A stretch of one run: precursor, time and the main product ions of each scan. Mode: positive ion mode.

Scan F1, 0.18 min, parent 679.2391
365.135 (100), 337.105 (81), 366.139 (49), 338.108 (15), 367.143 (7), 339.112 (6), 436.044 (6), 651.553 (5), 240.898 (4), 500.114 (4), 507.244 (4), 149.061 (4), 239.976 (4), 243.092 (4), 357.071 (4), 364.142 (4), 486.294 (4), 583.984 (4), 458.006 (4)

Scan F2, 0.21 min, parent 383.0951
381.108 (100), 383.099 (39), 105.033 (10), 250.941 (9), 234.960 (9), 257.977 (8), 361.242 (8), 359.054 (7), 331.220 (7), 213.061 (6), 354.963 (6), 355.742 (6), 207.059 (6), 208.055 (6), 371.984 (6), 296.013 (5), 325.009 (5), 214.925 (5), 325.942 (5), 340.021 (5), 140.915 (5), 149.056 (5), 192.979 (5), 200.977 (5), 220.941 (5), 291.074 (5), 303.037 (5), 320.331 (5), 356.272 (5), 156.074 (5), 161.066 (5), 181.032 (5), 218.948 (5), 381.279 (5), 198.939 (5), 221.918 (5)

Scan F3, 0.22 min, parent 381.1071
203.052 (100), 381.106 (66), 200.038 (9), 188.037 (6), 204.053 (5), 197.072 (5), 277.032 (4), 218.046 (4), 329.086 (4), 263.053 (4), 335.027 (4), 294.089 (4), 145.025 (4), 234.026 (4), 285.037 (4), 315.022 (4), 276.063 (4), 280.024 (4), 304.124 (4), 130.087 (3), 158.032 (3), 278.129 (3), 333.893 (3), 181.957 (3), 227.050 (3), 249.022 (3), 320.064 (3), 131.996 (3), 204.020 (3), 216.017 (3), 239.056 (3), 261.102 (3), 294.110 (3), 334.140 (3), 349.307 (3), 155.020 (3)

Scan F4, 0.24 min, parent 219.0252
219.025 (100), 200.043 (17), 98.974 (6), 110.973 (5), 143.995 (5), 104.112 (4), 160.018 (3), 155.030 (3), 168.004 (3), 176.051 (3), 201.086 (3), 209.045 (3), 214.048 (3), 161.010 (3), 194.931 (3), 105.031 (3), 158.995 (3), 191.037 (3), 207.027 (3), 177.048 (3), 206.072 (3), 169.039 (3), 192.019 (3), 198.946 (3), 208.072 (3), 213.089 (3), 140.069 (2), 167.019 (2), 170.028 (2), 171.986 (2), 190.071 (2), 113.983 (2), 143.009 (2), 217.081 (2), 95.044 (2), 147.009 (2)

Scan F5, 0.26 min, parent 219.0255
219.026 (100), 200.045 (12), 116.069 (5), 201.090 (5), 197.986 (4), 217.100 (4), 203.048 (4), 217.122 (4), 174.008 (4), 209.053 (4), 147.010 (3), 170.999 (3), 201.041 (3), 98.978 (3), 190.069 (3), 109.027 (3), 158.082 (3), 163.022 (3), 201.117 (3), 217.020 (3), 104.078 (3), 110.071 (3), 171.041 (3), 177.794 (3), 191.037 (3), 106.050 (3), 143.017 (3), 147.080 (2), 164.070 (2), 178.039 (2), 105.104 (2), 161.008 (2), 177.009 (2), 179.862 (2), 190.016 (2), 201.006 (2)

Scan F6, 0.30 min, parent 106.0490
104.107 (100), 106.049 (49), 104.037 (4)

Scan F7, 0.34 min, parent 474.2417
132.101 (100), 163.074 (26), 133.105 (11), 130.048 (11), 325.112 (7), 281.060 (7), 105.034 (5), 318.048 (5), 343.154 (5), 130.097 (4), 134.045 (4), 344.028 (4), 264.070 (4), 158.013 (4), 292.099 (4), 187.098 (3), 191.037 (3), 205.053 (3), 407.094 (3), 116.037 (3), 204.010 (3), 296.115 (3), 127.039 (3), 120.000 (3), 134.108 (3), 192.067 (3), 263.056 (3), 287.024 (3), 383.090 (3), 388.067 (3), 145.049 (3), 189.075 (3), 211.020 (3), 253.089 (3), 252.116 (3), 310.116 (3)

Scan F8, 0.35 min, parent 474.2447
132.101 (100), 163.075 (26), 130.049 (10), 133.104 (8), 105.036 (7), 164.079 (6), 343.147 (6), 134.045 (5), 325.110 (3), 204.023 (3), 348.059 (3), 376.855 (3), 204.143 (2), 292.045 (2), 96.068 (2), 118.086 (2), 366.080 (2), 134.108 (2), 146.064 (2), 210.053 (2), 292.107 (2), 145.049 (2), 175.140 (2), 195.071 (2), 218.931 (2), 224.094 (2), 233.109 (2), 274.088 (2)

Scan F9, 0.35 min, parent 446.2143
132.101 (100), 149.059 (21), 163.072 (14), 106.050 (13), 133.103 (13), 152.054 (7), 268.101 (6), 438.689 (6), 136.932 (5), 316.126 (5), 203.057 (5), 251.034 (5), 128.072 (5), 227.098 (5), 97.993 (4), 140.055 (4), 159.071 (4), 348.219 (4), 107.055 (4), 203.082 (4), 244.068 (4), 298.996 (4), 316.977 (4), 131.134 (4), 150.061 (4), 158.999 (4), 186.007 (4), 358.075 (4), 116.071 (4), 164.032 (4), 229.065 (4), 283.144 (4), 288.090 (4), 290.074 (4), 293.024 (4), 297.201 (4)

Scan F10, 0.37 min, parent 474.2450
132.102 (100), 163.075 (36), 133.102 (14), 343.154 (11), 164.078 (7), 105.032 (6), 130.050 (6), 134.047 (4), 366.079 (3), 182.080 (3), 325.120 (2), 348.054 (2), 456.197 (2), 120.061 (2), 208.033 (2), 292.100 (2), 327.109 (2)

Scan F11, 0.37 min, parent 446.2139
132.102 (100), 149.058 (29), 133.103 (13), 106.049 (11), 163.074 (9), 182.081 (6), 266.125 (6), 203.050 (6), 352.995 (6), 174.047 (5), 309.101 (5), 219.128 (5), 295.190 (5), 308.054 (5), 122.082 (5), 183.090 (5), 202.991 (5), 213.990 (5), 372.180 (5), 193.013 (5), 315.124 (5), 370.054 (5), 113.067 (5), 134.103 (5), 157.037 (5), 334.660 (5), 116.069 (4), 134.039 (4), 147.046 (4), 150.062 (4), 164.074 (4), 209.944 (4), 230.098 (4), 326.987 (4), 336.091 (4), 403.041 (4)

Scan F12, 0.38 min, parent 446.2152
132.102 (100), 133.104 (11), 149.061 (11), 315.120 (5), 130.049 (5), 106.053 (4), 130.096 (3), 134.102 (3), 182.085 (3), 221.092 (2), 105.034 (2), 150.067 (2), 273.996 (2), 298.110 (2), 446.211 (2)

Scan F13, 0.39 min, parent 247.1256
132.100 (100), 130.051 (65), 120.065 (30), 118.086 (25), 229.117 (18), 231.095 (15), 119.061 (11), 185.094 (10), 226.161 (10), 98.978 (9), 102.059 (9), 153.064 (9), 181.086 (9), 106.038 (9), 134.046 (9), 177.018 (9), 139.045 (9), 156.047 (9), 184.101 (9), 188.092 (9), 245.061 (9), 109.032 (8), 116.070 (8), 157.096 (8), 228.121 (8), 116.017 (8), 143.086 (8), 143.117 (8), 193.123 (8), 130.834 (8), 132.053 (8), 149.064 (8), 199.112 (8), 245.096 (8), 114.092 (7), 170.062 (7)

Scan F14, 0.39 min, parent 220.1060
132.102 (100), 130.050 (28), 133.106 (25), 176.116 (19), 220.105 (10), 134.046 (8), 182.061 (7), 204.052 (7), 93.070 (7), 129.014 (7), 98.976 (6), 156.022 (6), 185.091 (6), 209.058 (6), 116.028 (6), 158.080 (6), 218.061 (6), 129.989 (6), 175.086 (6), 218.146 (6), 136.079 (5), 156.064 (5), 133.047 (5), 185.037 (5), 186.034 (5), 218.105 (5), 110.973 (5), 143.107 (5), 177.116 (5), 203.086 (5), 106.044 (5), 123.080 (5), 133.022 (5), 159.063 (5), 173.013 (5), 174.107 (5)

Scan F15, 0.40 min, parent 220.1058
132.100 (100), 176.119 (20), 130.048 (20), 220.105 (15), 177.113 (15), 133.104 (13), 175.091 (13), 131.044 (8), 95.087 (8), 133.022 (8), 181.040 (7), 173.133 (7), 180.891 (7), 147.114 (6), 159.064 (6), 167.050 (6), 199.062 (6), 118.083 (6), 178.997 (6), 106.032 (6), 133.047 (6), 158.994 (6), 164.988 (6), 181.016 (6), 185.089 (6), 134.108 (5), 200.132 (5), 203.118 (5), 105.035 (5), 203.083 (5), 201.087 (4)

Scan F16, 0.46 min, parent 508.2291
120.080 (100), 166.085 (88), 121.081 (14), 167.087 (11), 131.050 (9), 337.104 (9), 163.072 (7), 348.149 (6), 261.106 (6), 267.084 (6), 105.033 (5), 339.123 (5), 103.051 (5), 145.053 (5), 151.100 (5), 368.026 (5), 326.088 (5), 420.162 (5), 139.048 (4), 211.031 (4), 212.979 (4), 258.155 (4), 505.253 (4), 132.049 (4), 207.122 (4), 265.143 (4), 267.158 (4), 276.076 (4), 365.134 (4), 158.996 (4), 110.070 (4), 202.009 (4), 283.991 (4), 343.157 (4), 495.970 (4), 339.094 (3)

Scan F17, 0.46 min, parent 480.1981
166.085 (100), 120.080 (69), 103.053 (13), 121.083 (11), 149.066 (10), 337.102 (10), 167.089 (8), 247.087 (7), 141.116 (7), 251.069 (6), 350.162 (6), 243.118 (6), 107.052 (6), 157.054 (6), 437.045 (6), 121.065 (6), 168.096 (6), 247.124 (6), 311.006 (6), 369.091 (6), 451.016 (6), 152.045 (5), 314.145 (5), 365.133 (5), 439.276 (5), 151.039 (5), 358.101 (5), 385.112 (5)

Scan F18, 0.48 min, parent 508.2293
166.086 (100), 120.080 (78), 163.074 (29), 167.089 (15), 121.082 (15), 337.097 (11), 105.032 (10), 103.055 (10), 131.048 (9), 219.019 (7), 362.068 (7), 365.996 (7), 169.138 (6), 226.024 (6), 149.056 (6), 267.077 (6), 397.378 (5), 107.054 (5), 127.006 (5), 333.113 (5), 464.106 (5), 477.140 (5), 203.138 (5), 204.040 (5), 106.036 (5), 343.158 (5), 348.115 (5), 267.158 (4), 361.057 (4), 365.128 (4), 397.933 (4), 426.199 (4), 261.115 (4)

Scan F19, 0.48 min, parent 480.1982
166.086 (100), 120.081 (59), 149.061 (13), 215.135 (10), 167.089 (9), 103.052 (7), 266.077 (6), 338.103 (6), 122.085 (6), 119.926 (5), 473.071 (5), 189.152 (5), 337.101 (5), 236.142 (5), 289.130 (5), 293.140 (5), 321.094 (5), 147.044 (5), 239.047 (5), 121.081 (4), 139.051 (4), 151.947 (4), 187.038 (4), 389.043 (4), 391.007 (4), 455.172 (4), 110.070 (4), 131.047 (4), 147.111 (4), 149.005 (4), 165.172 (4), 208.010 (4), 267.148 (4), 316.148 (4), 261.103 (4)

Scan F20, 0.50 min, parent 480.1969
166.086 (100), 120.080 (58), 121.084 (12), 167.089 (11), 149.057 (8), 337.101 (8), 103.051 (6), 193.038 (4), 237.068 (4), 266.995 (3), 217.052 (3), 218.049 (3), 296.208 (3), 140.065 (3), 205.118 (3), 234.060 (3), 289.976 (3), 398.992 (3), 420.077 (3), 103.066 (3), 131.051 (3), 150.063 (3), 203.115 (3), 211.057 (3), 284.078 (3), 138.091 (3), 141.095 (3), 248.965 (3), 408.174 (3), 426.219 (3), 102.911 (3), 227.095 (3), 364.085 (3), 106.052 (3), 211.115 (3), 238.067 (3)

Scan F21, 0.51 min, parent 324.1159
192.076 (100), 166.084 (37), 324.117 (34), 120.081 (30), 285.276 (27), 150.066 (20), 267.266 (19), 193.079 (15), 121.037 (15), 303.294 (11), 154.037 (10), 309.063 (10), 181.083 (9), 109.011 (9), 139.078 (9), 149.058 (9), 285.091 (9), 321.830 (9), 233.039 (9), 271.163 (9), 322.114 (9), 163.091 (8), 121.087 (8), 158.069 (8), 195.076 (8), 219.051 (8), 280.164 (8), 136.077 (7), 198.120 (7), 221.039 (7), 229.218 (7), 268.280 (7), 272.071 (7), 109.098 (7), 112.086 (7), 118.083 (7)

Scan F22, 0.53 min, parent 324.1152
192.076 (100), 166.085 (71), 285.276 (36), 324.117 (29), 193.079 (20), 120.080 (18), 267.262 (17), 150.064 (16), 303.293 (16), 167.091 (10), 322.179 (10), 279.074 (9), 316.669 (8), 153.066 (7), 273.033 (7), 159.074 (7), 306.127 (7), 167.143 (7), 281.105 (7), 284.058 (7), 128.074 (7), 166.011 (7), 180.132 (7), 210.048 (7), 211.098 (7), 219.013 (7), 252.223 (7), 139.053 (6), 153.128 (6), 165.052 (6), 227.002 (6), 268.277 (6), 298.059 (6), 218.155 (6), 160.099 (6), 197.111 (6)

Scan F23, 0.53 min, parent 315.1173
149.059 (100), 105.033 (19), 150.062 (14), 166.086 (8), 299.161 (6), 106.036 (6), 199.067 (6), 121.085 (5), 124.050 (5), 187.047 (4), 151.071 (4), 154.944 (4), 167.081 (4), 197.072 (4), 213.160 (4), 288.063 (4), 301.028 (4), 251.091 (4), 217.155 (4), 228.127 (4), 313.154 (4), 125.064 (4), 199.101 (4), 201.041 (4), 211.095 (4), 258.057 (4), 202.193 (3), 220.142 (3), 226.117 (3), 300.180 (3), 177.091 (3)

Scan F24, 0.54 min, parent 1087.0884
922.008 (100), 923.014 (28), 120.079 (20), 166.086 (10), 167.089 (10), 580.535 (9), 430.516 (8), 790.002 (8), 924.023 (7), 374.958 (6), 710.114 (6), 658.189 (5), 672.012 (5), 478.039 (5), 525.505 (5), 677.974 (5), 734.958 (5), 1083.905 (5), 325.103 (5), 581.949 (5), 924.996 (5), 451.948 (4)

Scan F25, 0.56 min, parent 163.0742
120.080 (100), 163.074 (21), 103.054 (16), 149.058 (9), 105.033 (6), 131.050 (5), 107.048 (4), 148.075 (2), 102.045 (2)

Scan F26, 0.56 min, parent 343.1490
163.075 (100), 105.033 (26), 164.081 (16), 166.086 (7), 120.081 (7), 127.111 (3), 167.084 (3), 143.105 (3), 188.930 (3), 199.094 (3), 249.054 (3), 211.052 (3), 165.076 (3), 177.095 (3), 186.031 (3), 300.060 (3), 314.039 (3), 341.085 (3), 106.038 (3), 174.052 (3), 211.089 (3), 285.068 (3), 319.037 (3), 341.262 (3), 133.063 (2), 197.072 (2), 267.155 (2), 303.046 (2), 209.082 (2)

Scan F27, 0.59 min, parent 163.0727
120.080 (100), 103.053 (22), 163.074 (16), 105.033 (10), 149.060 (6), 91.054 (6), 131.049 (4), 147.039 (2), 127.077 (2), 106.945 (2), 107.048 (2), 111.080 (2), 114.952 (2), 118.067 (2), 146.083 (2)

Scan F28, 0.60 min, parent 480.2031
166.084 (100), 120.080 (57), 131.050 (15), 167.088 (15), 337.104 (10), 179.005 (9), 333.091 (7), 185.961 (6), 219.119 (6), 139.050 (6), 278.102 (6), 326.096 (6), 345.058 (6), 362.070 (6), 103.056 (6), 195.034 (6), 316.988 (6), 437.187 (6), 459.266 (6), 121.087 (6), 103.008 (5), 149.059 (5), 297.115 (5), 338.110 (5), 389.032 (5), 107.046 (5), 198.907 (5), 215.144 (5), 234.084 (5), 239.019 (5), 273.118 (5), 384.052 (5), 433.106 (5), 477.674 (5)

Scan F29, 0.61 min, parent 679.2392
365.135 (100), 337.103 (71), 366.136 (39), 338.101 (16), 367.142 (6), 202.006 (5), 457.113 (5), 579.783 (5), 367.073 (5), 335.993 (4), 377.990 (4), 395.070 (4), 456.735 (4), 544.644 (4), 634.078 (4), 344.150 (4), 449.047 (4), 584.975 (4), 353.085 (4), 415.947 (4)

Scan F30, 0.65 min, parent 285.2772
285.277 (100), 269.225 (8), 169.200 (8), 283.152 (7), 238.082 (7), 167.148 (6), 265.254 (6), 183.164 (5), 132.094 (5), 166.088 (5), 103.070 (5), 151.144 (5), 209.121 (5), 123.079 (5), 149.061 (5), 181.163 (5), 191.090 (5), 191.189 (5), 240.118 (5), 265.182 (5), 278.068 (5), 159.134 (4), 163.073 (4), 183.098 (4), 226.224 (4), 235.003 (4), 249.072 (4), 141.088 (4), 185.120 (4), 225.116 (4), 283.017 (4), 113.058 (4), 120.081 (4), 183.060 (4), 211.095 (4), 213.162 (4)

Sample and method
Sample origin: Homo sapiens
Instrument: maXis
Material: skin swab
Study: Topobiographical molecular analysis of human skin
